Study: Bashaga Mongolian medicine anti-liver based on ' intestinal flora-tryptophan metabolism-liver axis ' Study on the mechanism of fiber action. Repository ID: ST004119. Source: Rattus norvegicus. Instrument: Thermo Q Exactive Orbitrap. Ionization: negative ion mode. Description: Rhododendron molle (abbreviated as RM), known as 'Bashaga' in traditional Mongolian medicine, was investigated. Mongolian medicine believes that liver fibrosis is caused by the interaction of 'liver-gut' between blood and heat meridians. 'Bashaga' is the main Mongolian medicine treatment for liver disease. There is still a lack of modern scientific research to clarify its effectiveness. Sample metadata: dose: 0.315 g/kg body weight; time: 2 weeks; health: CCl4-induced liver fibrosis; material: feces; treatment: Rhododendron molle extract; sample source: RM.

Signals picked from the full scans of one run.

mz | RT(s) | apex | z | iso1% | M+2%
570.2137 | 566 | 1.7e5 | - | - | -
336.2541 | 566 | 1.0e5 | - | - | -
585.4151 | 566 | 8.2e4 | - | - | -
477.2663 | 566 | 8.1e4 | - | - | -
508.3721 | 566 | 5.2e4 | - | - | -
362.8751 | 566 | 4.5e4 | - | - | -
415.2850 | 566 | 4.2e4 | - | - | -
234.1576 | 566 | 3.7e4 | - | - | -
136.8975 | 566 | 3.7e4 | - | - | -
151.8885 | 566 | 3.5e4 | - | - | -
389.2695 | 568 | 5.4e5 | 1 | 27 | -
245.8943 | 568 | 3.9e5 | - | - | -
413.2676 | 568 | 3.9e5 | 1 | 30 | -
409.2956 | 568 | 3.6e5 | - | - | -
431.3161 | 568 | 3.0e5 | - | - | -
405.3008 | 568 | 2.1e5 | - | - | -
463.2155 | 568 | 1.8e5 | - | - | -
488.1549 | 568 | 1.4e5 | - | - | -
399.2667 | 568 | 1.3e5 | - | - | -
490.1521 | 568 | 1.1e5 | - | - | -
258.9155 | 568 | 1.0e5 | - | - | -
481.2552 | 568 | 6.6e4 | - | - | -
345.2440 | 568 | 6.4e4 | - | - | -
247.8920 | 568 | 5.5e4 | - | - | -
455.3492 | 568 | 5.5e4 | - | - | -
595.2360 | 568 | 4.8e4 | - | - | -
479.3197 | 568 | 3.9e4 | - | - | -
240.9016 | 568 | 3.8e4 | - | - | -
539.3037 | 568 | 3.5e4 | - | - | -
157.8618 | 568 | 3.5e4 | - | - | -
293.2484 | 570 | 1.4e5 | - | - | -
312.2543 | 570 | 1.4e5 | - | - | -
146.9224 | 570 | 1.3e5 | - | - | -
529.3197 | 570 | 9.3e4 | - | - | -
479.3742 | 570 | 7.1e4 | - | - | -
275.9057 | 570 | 5.8e4 | - | - | -
435.3377 | 570 | 5.6e4 | - | - | -
541.3160 | 570 | 5.2e4 | - | - | -
494.1057 | 570 | 3.4e4 | - | - | -
290.8536 | 570 | 3.2e4 | - | - | -
473.3268 | 573 | 3.8e5 | 1 | 33 | 17
257.2119 | 573 | 3.2e5 | 1 | 18 | -
401.2694 | 573 | 2.7e5 | 1 | 29 | -
342.1136 | 573 | 2.0e5 | - | - | -
501.3196 | 573 | 1.2e5 | - | - | -
447.3480 | 573 | 1.1e5 | - | - | -
535.4000 | 573 | 8.6e4 | 1 | 46 | -
163.8962 | 573 | 8.4e4 | - | - | -
332.0849 | 573 | 8.4e4 | - | - | -
421.3319 | 573 | 6.8e4 | - | - | -
336.8584 | 573 | 6.4e4 | - | - | -
215.8678 | 573 | 5.5e4 | - | - | -
441.2312 | 573 | 5.2e4 | - | - | -
338.8586 | 573 | 4.5e4 | - | - | -
189.8501 | 573 | 4.3e4 | - | - | -
349.2744 | 573 | 4.2e4 | - | - | -
124.8899 | 573 | 4.1e4 | - | - | -
168.8860 | 573 | 4.0e4 | - | - | -
493.2623 | 573 | 3.9e4 | - | - | -
217.8648 | 573 | 3.7e4 | - | - | -
444.3115 | 575 | 2.4e5 | - | - | -
485.3271 | 575 | 7.9e4 | - | - | -
489.3215 | 575 | 6.4e4 | - | - | -
627.4830 | 575 | 4.8e4 | - | - | -
591.3178 | 575 | 4.6e4 | - | - | -
221.8418 | 575 | 4.4e4 | - | - | -
579.3303 | 575 | 4.0e4 | - | - | -
372.2749 | 575 | 3.7e4 | - | - | -
826.5583 | 575 | 3.3e4 | - | - | -
443.1735 | 577 | 4.2e5 | 1 | 23 | 64
458.0848 | 577 | 3.7e5 | - | - | -
482.1459 | 577 | 3.4e5 | - | - | -
535.3082 | 577 | 1.6e5 | 1 | 34 | -
442.1658 | 577 | 1.3e5 | - | - | -
457.3319 | 577 | 7.6e4 | - | - | -
543.0988 | 577 | 7.1e4 | - | - | -
568.3611 | 579 | 4.2e5 | 1 | 33 | -
559.3996 | 579 | 2.7e5 | - | - | -
325.2744 | 579 | 2.3e5 | 1 | 20 | -
410.3271 | 579 | 1.7e5 | - | - | -
473.3632 | 579 | 1.5e5 | 1 | 39 | -
511.3424 | 579 | 1.3e5 | - | - | -
395.1737 | 579 | 1.1e5 | - | - | -
437.3271 | 579 | 8.1e4 | - | - | -
371.2257 | 579 | 6.1e4 | - | - | -
106.0397 | 579 | 4.2e4 | - | - | -
513.3190 | 581 | 2.1e5 | 1 | 27 | -
388.3065 | 581 | 1.4e5 | - | - | -
491.3372 | 581 | 9.5e4 | - | - | -
235.9256 | 581 | 4.2e4 | - | - | -
512.3699 | 581 | 4.2e4 | - | - | -
174.8629 | 581 | 3.3e4 | - | - | -
313.1111 | 583 | 2.2e5 | - | - | -
321.2431 | 583 | 1.1e5 | - | - | -
494.3330 | 585 | 5.7e5 | 1 | 23 | 20
356.2050 | 585 | 5.1e5 | - | - | -
326.1550 | 585 | 4.8e5 | - | - | -
467.3135 | 585 | 3.4e5 | 1 | 19 | 45
540.2926 | 585 | 2.8e5 | - | - | -
137.8906 | 585 | 2.6e5 | - | - | -
354.1499 | 585 | 2.6e5 | - | - | -
618.2095 | 585 | 2.1e5 | - | - | -
407.2020 | 585 | 2.0e5 | - | - | -
134.8954 | 585 | 1.9e5 | - | - | -
531.2619 | 585 | 1.7e5 | - | - | -
647.3614 | 585 | 1.5e5 | 1 | 46 | -
711.4155 | 585 | 1.4e5 | - | - | -
545.2570 | 585 | 1.4e5 | - | - | -
605.4416 | 585 | 1.3e5 | 1 | 38 | -
157.9301 | 585 | 8.9e4 | - | - | -
148.9690 | 585 | 8.1e4 | - | - | -
138.8888 | 585 | 7.5e4 | - | - | -
529.3590 | 585 | 6.6e4 | - | - | -
499.3088 | 585 | 5.9e4 | - | - | -
553.3191 | 585 | 4.4e4 | - | - | -
188.9322 | 585 | 4.0e4 | - | - | -
582.2328 | 587 | 3.3e5 | 1 | 36 | 71
464.3138 | 587 | 2.8e5 | 1 | 22 | -
603.4946 | 587 | 2.6e5 | 1 | 53 | -
150.8883 | 587 | 2.5e5 | - | - | -
118.8984 | 587 | 2.0e5 | - | - | -
620.2062 | 587 | 1.8e5 | - | - | -
471.3242 | 587 | 1.7e5 | - | - | -
350.2696 | 587 | 1.7e5 | - | - | -
399.1840 | 587 | 1.4e5 | - | - | -
463.3427 | 587 | 1.3e5 | - | - | -
356.2803 | 587 | 1.1e5 | - | - | -
398.2908 | 587 | 1.1e5 | - | - | -
535.2729 | 587 | 1.1e5 | - | - | -
592.2622 | 587 | 1.1e5 | - | - | -
152.8854 | 587 | 1.0e5 | - | - | -
678.5048 | 587 | 8.0e4 | - | - | -
120.8953 | 587 | 7.9e4 | - | - | -
469.2567 | 587 | 7.3e4 | - | - | -
136.8617 | 587 | 6.5e4 | - | - | -
411.8805 | 587 | 6.1e4 | - | - | -
576.4750 | 587 | 4.2e4 | - | - | -
525.2884 | 587 | 3.5e4 | - | - | -
137.0093 | 587 | 3.5e4 | - | - | -
637.4671 | 587 | 3.3e4 | - | - | -
112.9842 | 590 | 5.2e5 | - | - | -
511.3037 | 590 | 3.2e5 | 1 | 27 | -
326.2697 | 590 | 2.5e5 | - | - | -
404.3166 | 590 | 2.2e5 | 1 | 37 | -
459.3114 | 590 | 1.8e5 | 1 | 36 | -
475.3268 | 590 | 1.3e5 | - | - | -
586.5046 | 590 | 1.2e5 | - | - | -
326.9029 | 590 | 1.1e5 | - | - | -
351.1265 | 590 | 9.3e4 | - | - | -
394.8902 | 590 | 9.2e4 | - | - | -
417.3004 | 590 | 8.0e4 | - | - | -
396.8907 | 590 | 7.5e4 | - | - | -
557.3140 | 590 | 7.1e4 | - | - | -
477.3582 | 590 | 7.0e4 | - | - | -
564.3374 | 590 | 6.9e4 | - | - | -
540.3320 | 590 | 6.9e4 | - | - | -
352.2854 | 590 | 6.3e4 | - | - | -
115.9150 | 590 | 5.0e4 | - | - | -
543.3756 | 590 | 4.4e4 | - | - | -
629.4390 | 590 | 4.1e4 | - | - | -
145.9299 | 590 | 3.9e4 | - | - | -
449.2669 | 590 | 3.9e4 | - | - | -
523.3640 | 590 | 3.9e4 | - | - | -
190.0136 | 590 | 3.1e4 | - | - | -
283.2275 | 592 | 2.3e5 | - | - | -
797.5571 | 592 | 1.3e5 | - | - | -
411.3477 | 592 | 7.1e4 | - | - | -
368.2803 | 592 | 6.5e4 | - | - | -
194.9234 | 592 | 5.1e4 | - | - | -
499.2676 | 592 | 4.3e4 | - | - | -
178.8390 | 592 | 3.5e4 | - | - | -
343.8929 | 592 | 3.3e4 | - | - | -
472.8330 | 592 | 3.3e4 | - | - | -
173.9251 | 594 | 1.7e5 | - | - | -
481.3528 | 594 | 1.1e5 | 1 | 29 | -
148.9176 | 594 | 7.2e4 | - | - | -
380.1293 | 594 | 3.6e4 | - | - | -
398.8861 | 594 | 3.5e4 | - | - | -
367.9058 | 594 | 3.2e4 | - | - | -
435.3116 | 596 | 1.7e5 | 1 | 34 | -
369.2433 | 596 | 1.4e5 | - | - | -
523.3476 | 596 | 1.1e5 | - | - | -
489.2305 | 596 | 9.7e4 | - | - | -
209.9182 | 596 | 8.2e4 | - | - | -
425.2827 | 596 | 7.2e4 | - | - | -
333.1352 | 596 | 5.1e4 | - | - | -
260.9160 | 596 | 4.1e4 | - | - | -
452.3014 | 596 | 3.3e4 | - | - | -
513.2879 | 596 | 3.2e4 | - | - | -
313.2745 | 598 | 1.9e5 | - | - | -
447.3476 | 598 | 1.7e5 | - | - | -
587.5075 | 598 | 5.5e4 | - | - | -
171.9459 | 598 | 4.6e4 | - | - | -
714.4697 | 598 | 4.0e4 | - | - | -
587.4305 | 598 | 3.5e4 | - | - | -
473.2881 | 600 | 5.6e5 | - | - | -
490.2783 | 600 | 5.0e5 | 1 | 25 | -
468.2961 | 600 | 3.4e5 | - | - | -
312.2541 | 600 | 1.8e5 | - | - | -
495.2701 | 600 | 1.4e5 | - | - | -
